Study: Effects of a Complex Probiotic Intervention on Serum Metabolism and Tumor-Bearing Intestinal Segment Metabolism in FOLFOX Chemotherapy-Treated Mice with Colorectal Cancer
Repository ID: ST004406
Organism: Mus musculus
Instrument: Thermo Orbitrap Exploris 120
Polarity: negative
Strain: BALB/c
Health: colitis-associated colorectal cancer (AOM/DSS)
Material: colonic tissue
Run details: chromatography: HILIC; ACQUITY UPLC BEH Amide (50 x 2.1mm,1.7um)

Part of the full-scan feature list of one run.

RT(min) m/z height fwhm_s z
5.24 380.933 1.4e5 20 -
5.24 334.895 9.9e4 44 -
5.25 154.947 8.9e5 24 -
5.25 247.989 3.2e5 32 -
5.25 227.004 2.5e5 36 -
5.25 232.978 2.5e5 20 -
5.25 173.957 1.4e5 21 -
5.25 174.954 9.9e4 23 -
5.26 227.101 9.3e4 15 -
5.27 232.924 3.4e5 23 -
5.27 236.952 2.9e5 27 1
5.29 196.994 2.1e5 24 -
5.29 237.950 1.8e5 23 -
5.29 155.946 1.1e5 22 -
5.30 223.019 2.0e5 24 -
5.30 335.901 1.0e5 26 -
5.30 258.081 9.4e4 23 -
5.31 313.930 7.2e5 18 -
5.31 314.928 2.0e5 26 -
5.31 337.897 9.3e4 24 -
5.32 278.000 1.7e5 23 -
5.32 254.959 1.5e5 68 -
5.32 208.934 1.3e5 18 -
5.32 299.005 1.0e5 38 -
5.32 315.926 9.8e4 18 -
5.34 283.028 1.2e5 37 1
5.36 336.898 3.6e5 26 -
5.36 277.930 1.1e5 37 -
5.38 360.932 1.0e5 32 -
5.39 278.928 1.8e5 35 -
5.39 305.022 1.3e5 22 -
5.40 276.931 6.4e5 35 -
5.42 258.921 2.0e5 35 -
5.42 275.934 1.7e5 35 -
5.43 356.897 1.2e5 39 -
5.43 114.936 1.1e5 44 -
5.43 300.967 1.0e5 33 -
5.48 344.957 1.1e5 26 -
5.54 280.956 9.2e4 37 -
